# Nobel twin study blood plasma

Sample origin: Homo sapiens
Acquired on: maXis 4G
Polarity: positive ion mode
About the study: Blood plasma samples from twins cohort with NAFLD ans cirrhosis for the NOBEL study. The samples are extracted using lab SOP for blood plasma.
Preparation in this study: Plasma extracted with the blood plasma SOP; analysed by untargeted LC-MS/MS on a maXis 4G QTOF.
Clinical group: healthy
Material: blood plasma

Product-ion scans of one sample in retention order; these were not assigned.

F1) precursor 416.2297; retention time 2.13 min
95.087 191
102.091 150
116.041 135
123.098 135
125.091 157
145.053 251
202.110 385
203.096 142
214.113 146
229.065 352
306.795 142
345.065 135
369.063 187
416.227 999

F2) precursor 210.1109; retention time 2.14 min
85.033 93
101.006 74
108.913 65
111.006 74
115.088 63
132.908 67
164.967 80
177.167 70
183.146 74
186.972 97
187.991 91
191.070 118
193.932 84
210.114 999

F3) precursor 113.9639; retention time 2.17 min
89.001 78
90.021 70
93.021 56
94.018 88
95.953 67
99.007 213
100.030 105
102.950 67
104.027 173
111.035 69
112.014 60
113.964 999

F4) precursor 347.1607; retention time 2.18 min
193.932 123
199.119 169
210.830 112
213.102 195
227.122 229
228.087 120
237.085 120
271.154 129
273.126 384
276.112 115
287.127 112
310.199 120
315.127 238
347.166 999

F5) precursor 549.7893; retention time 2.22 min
110.074 280
220.100 79
296.148 129
321.108 75
324.155 75
375.164 81
404.979 79
450.461 93
507.513 137
521.504 75
526.999 155
528.000 115
548.274 75
549.790 999

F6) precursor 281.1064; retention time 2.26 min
115.057 128
117.059 131
143.070 198
178.042 198
180.024 999
182.016 170
191.157 162
222.031 637
223.035 326
223.974 319
224.033 213
245.222 128
265.969 162
281.108 452

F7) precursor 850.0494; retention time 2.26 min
155.107 102
202.110 105
293.111 119
324.938 130
393.185 111
459.264 105
474.984 144
503.028 122
541.278 97
563.967 147
649.506 113
807.999 999
808.992 266
850.038 105

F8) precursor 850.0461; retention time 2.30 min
175.987 103
227.930 88
300.822 95
319.932 99
356.905 92
379.023 112
399.847 105
483.031 122
494.046 120
675.995 174
807.994 999
809.015 331
810.001 90
850.044 157

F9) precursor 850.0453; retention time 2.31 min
295.850 103
359.940 103
415.025 108
436.149 118
451.945 196
482.012 106
543.953 106
552.930 103
580.605 106
677.523 106
683.758 146
808.003 999
809.017 226
850.037 201

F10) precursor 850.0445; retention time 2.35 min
129.106 97
185.951 115
189.019 125
227.963 112
236.967 107
297.928 102
314.165 102
319.926 102
414.778 105
447.008 105
461.998 94
808.001 999
809.002 227
850.049 280

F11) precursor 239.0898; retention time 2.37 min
85.101 146
133.930 142
136.064 101
140.016 180
181.086 94
187.060 97
189.974 71
190.968 64
194.075 131
199.062 97
223.075 90
224.875 172
227.918 94
239.089 999

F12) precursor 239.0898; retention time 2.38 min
85.103 65
125.013 71
149.065 69
163.144 67
176.047 78
177.008 90
177.087 80
181.085 93
185.990 77
186.983 67
192.984 97
221.040 88
233.063 77
239.092 999

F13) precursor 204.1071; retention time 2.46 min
84.961 142
95.018 139
103.060 106
105.032 109
118.946 113
120.012 168
158.996 95
163.031 153
163.113 124
172.089 106
176.040 164
181.982 153
187.080 150
204.108 999

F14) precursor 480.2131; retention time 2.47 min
152.071 229
195.086 252
225.101 324
268.120 305
282.115 225
285.121 576
286.132 381
288.132 248
303.152 198
357.167 290
375.170 248
435.188 206
464.192 198
480.217 999

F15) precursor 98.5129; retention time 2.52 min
82.996 207
87.004 999
90.008 222
90.910 55

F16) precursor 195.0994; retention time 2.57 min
98.989 353
105.035 323
108.980 269
125.962 284
126.042 246
135.044 507
136.112 461
137.097 231
150.065 415
154.968 277
166.944 277
167.099 446
179.106 868
195.097 999

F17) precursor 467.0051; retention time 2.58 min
86.097 999
110.070 195
132.103 456
182.976 153
188.154 207
207.092 168
256.155 149
271.029 168
330.928 184
362.825 184
389.215 165
394.476 172
410.006 145
452.314 161

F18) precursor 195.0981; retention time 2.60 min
121.066 275
135.042 348
136.118 257
137.102 275
138.070 330
141.970 312
150.091 385
153.961 220
154.963 101
163.057 422
172.984 358
179.105 321
195.100 999

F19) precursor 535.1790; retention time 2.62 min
147.083 71
153.017 65
160.905 65
234.843 60
239.094 82
247.062 65
261.072 77
262.076 106
275.016 66
279.084 999
280.088 167
333.064 74
414.093 82
437.368 74

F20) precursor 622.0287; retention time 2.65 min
132.102 30
152.084 28
226.975 36
230.930 31
245.936 32
331.950 39
336.950 32
349.963 37
393.979 49
475.994 30
515.831 35
535.269 31
540.011 100
622.032 999

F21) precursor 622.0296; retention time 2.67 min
125.990 46
243.940 41
247.932 89
248.006 39
254.918 42
269.934 40
292.928 65
329.960 67
351.954 48
353.948 48
393.969 51
475.995 49
540.011 189
622.031 999

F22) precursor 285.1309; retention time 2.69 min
97.069 155
107.051 109
116.908 136
137.060 112
137.135 129
147.088 149
161.019 112
179.025 103
188.071 106
193.139 245
201.925 109
228.144 112
230.137 126
285.132 999

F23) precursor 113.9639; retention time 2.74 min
90.952 72
91.024 139
113.963 999

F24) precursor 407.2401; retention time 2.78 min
128.107 317
129.111 207
160.054 105
191.021 169
199.034 102
227.065 102
230.091 120
230.140 261
245.187 365
249.151 135
266.102 105
287.200 999
288.212 138
359.255 115

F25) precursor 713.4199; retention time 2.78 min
123.119 187
159.067 232
166.161 211
179.034 149
208.897 125
216.123 999
242.145 146
250.149 125
298.205 172
299.209 155
474.006 119
493.045 119
497.794 122
713.421 764

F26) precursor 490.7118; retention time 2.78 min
93.047 167
170.048 150
196.943 271
245.149 209
257.098 171
266.984 150
294.885 129
297.116 129
404.440 136
432.047 164
434.170 178
470.224 132
489.104 136
490.712 999

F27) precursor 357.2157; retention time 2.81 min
100.049 89
123.115 169
124.019 115
143.095 179
156.103 96
159.066 353
171.013 89
197.046 101
202.105 143
216.126 540
247.012 92
250.153 999
324.221 99
357.214 625

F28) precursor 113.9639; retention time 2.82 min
81.989 107
113.965 999

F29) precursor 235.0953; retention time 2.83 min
98.978 89
101.057 128
118.942 122
121.100 92
144.958 128
153.001 103
175.024 103
194.016 95
198.070 139
202.151 125
217.090 109
219.110 136
224.103 106
235.093 999

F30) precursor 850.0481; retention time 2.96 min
83.025 88
111.975 72
115.037 72
236.954 80
245.937 159
256.967 103
316.936 94
476.498 76
563.972 82
652.609 123
721.918 84
727.291 92
808.007 999
809.003 292

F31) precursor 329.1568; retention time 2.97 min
87.879 678
95.041 641
126.000 584
173.049 622
197.081 603
208.949 565
213.008 547
217.002 867
233.037 697
267.167 999
293.248 697
327.025 584
327.153 603
327.187 660

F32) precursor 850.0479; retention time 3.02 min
202.142 132
218.970 110
245.940 110
248.925 113
250.912 126
267.008 110
354.013 118
646.750 121
675.981 226
677.000 110
681.367 118
808.002 999
809.013 274
809.992 113

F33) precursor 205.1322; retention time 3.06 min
81.072 313
84.959 656
101.986 418
110.071 343
115.038 805
118.969 537
133.088 567
145.057 537
149.020 358
149.939 388
161.059 552
165.012 999
179.131 626
196.114 701

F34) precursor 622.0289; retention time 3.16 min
227.929 46
229.926 45
245.940 66
267.940 30
270.927 45
287.950 41
288.954 27
290.916 30
331.962 37
455.981 38
475.996 66
477.987 42
540.000 102
622.031 999

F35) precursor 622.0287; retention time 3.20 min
227.927 34
227.989 34
245.937 32
267.942 29
287.949 27
331.954 38
353.951 31
393.969 74
415.967 33
455.983 33
475.999 44
477.987 51
540.013 106
622.029 999

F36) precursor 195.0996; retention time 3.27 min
76.920 609
97.028 585
97.969 341
107.087 646
114.098 390
118.921 378
122.055 512
135.045 999
137.119 304
149.129 402
154.967 548
170.965 524
189.001 597
193.066 317

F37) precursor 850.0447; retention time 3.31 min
143.055 70
245.938 70
276.168 104
379.227 72
394.805 70
436.873 74
437.741 88
512.769 74
532.031 74
583.974 100
779.274 88
807.998 999
809.025 74
850.046 325

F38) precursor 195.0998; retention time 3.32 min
91.059 60
95.089 154
107.087 114
118.998 90
123.032 121
136.934 107
148.110 463
153.011 111
158.201 104
173.989 77
195.097 999

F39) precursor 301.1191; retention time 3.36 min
198.081 150
207.066 305
211.087 126
226.074 354
229.100 92
239.082 90
240.090 138
241.096 415
255.110 101
275.127 94
283.110 999
284.112 208
299.146 96
301.122 606

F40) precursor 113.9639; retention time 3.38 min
90.949 359
99.005 104
113.964 999

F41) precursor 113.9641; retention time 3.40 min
90.949 185
105.067 137
113.963 999

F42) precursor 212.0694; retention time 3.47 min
84.960 127
108.989 111
123.119 160
125.985 140
126.999 148
129.051 148
137.096 115
144.001 243
155.066 152
155.106 136
167.048 169
194.969 148
198.915 210
212.070 999

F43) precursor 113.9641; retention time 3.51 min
85.026 81
90.939 59
96.081 106
100.027 103
100.945 93
113.965 999

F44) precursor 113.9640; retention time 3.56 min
88.022 82
90.942 77
113.964 999

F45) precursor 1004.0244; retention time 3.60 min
104.109 60
135.002 58
197.017 58
227.132 72
394.183 57
395.008 57
437.989 57
504.141 76
614.962 58
628.491 69
704.668 70
717.089 77
943.997 999
944.999 336

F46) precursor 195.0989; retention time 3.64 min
82.943 193
107.049 266
110.070 346
119.043 338
138.066 258
152.082 234
154.033 403
154.101 403
155.971 371
171.087 306
177.131 355
184.079 258
186.234 113
195.098 999

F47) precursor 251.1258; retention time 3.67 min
98.975 76
114.016 116
137.055 113
161.110 40
163.077 61
164.988 95
208.943 73
217.042 131
229.064 86
230.113 131
251.129 999

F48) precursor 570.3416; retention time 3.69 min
104.105 317
184.076 999
185.073 228
236.902 178
252.125 152
274.973 165
290.689 145
292.802 148
383.211 155
392.037 135
447.119 175
472.233 168
553.327 168
570.344 422

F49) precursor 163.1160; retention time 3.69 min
99.046 136
119.048 170
127.093 181
137.054 151
145.101 527
151.052 173
153.097 81
163.116 999

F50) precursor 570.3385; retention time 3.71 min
104.105 473
125.001 303
158.124 140
174.937 130
184.074 999
236.150 166
258.115 213
350.871 200
412.215 183
427.949 133
450.006 140
452.245 150
552.343 160
570.343 719

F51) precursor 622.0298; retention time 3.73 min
167.942 35
210.919 31
225.928 39
244.927 66
245.938 40
247.938 46
248.918 32
274.938 38
285.956 40
392.030 34
413.974 113
477.998 44
540.002 124
622.031 999

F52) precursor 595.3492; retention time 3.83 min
184.072 274
343.162 335
344.175 279
345.179 999
371.244 128
468.218 138
470.268 567
471.263 148
574.310 178
575.313 150
592.333 599
593.330 249
593.414 128
595.346 794

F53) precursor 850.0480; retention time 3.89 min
216.954 119
228.924 139
236.964 264
245.935 168
305.820 142
318.920 119
339.946 113
358.924 122
422.010 142
469.877 116
507.934 110
595.455 116
807.999 999
809.010 328

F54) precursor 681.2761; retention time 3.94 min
81.071 257
132.084 267
162.084 242
163.084 277
190.085 564
229.096 366
239.122 247
359.945 292
443.137 287
468.164 247
546.200 500
649.250 999
650.256 509
681.282 623

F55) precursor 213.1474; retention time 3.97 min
89.058 127
97.068 115
109.101 145
123.083 115
125.988 309
149.937 145
152.072 112
155.104 139
162.007 127
171.091 109
180.117 100
192.016 112
195.124 191
213.147 999

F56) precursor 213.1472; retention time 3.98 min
84.960 197
109.100 96
129.090 115
131.930 123
137.102 123
153.058 112
155.105 101
163.059 112
167.998 130
181.124 130
199.982 109
201.120 117
205.013 165
213.145 999

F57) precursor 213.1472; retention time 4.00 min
114.068 94
125.985 153
134.942 114
144.000 89
151.936 99
153.127 84
165.037 87
174.021 92
175.093 87
185.020 89
187.122 87
191.027 126
195.098 134
213.145 999

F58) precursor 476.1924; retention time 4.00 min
102.029 291
141.072 815
164.111 315
169.058 529
176.884 297
185.072 309
191.107 345
205.128 315
215.071 976
243.137 339
285.180 303
300.167 999
301.168 636
339.226 494

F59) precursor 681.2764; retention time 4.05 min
152.069 190
169.138 118
197.109 130
225.096 102
270.116 100
299.140 999
300.140 184
301.157 202
411.149 194
429.165 860
430.167 291
513.360 130
649.245 110
681.272 179

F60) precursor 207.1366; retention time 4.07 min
79.052 59
84.960 41
103.029 92
113.091 59
133.069 106
151.074 70
157.018 68
164.116 70
165.091 23
177.008 76
182.127 80
188.071 59
195.095 63
207.137 999
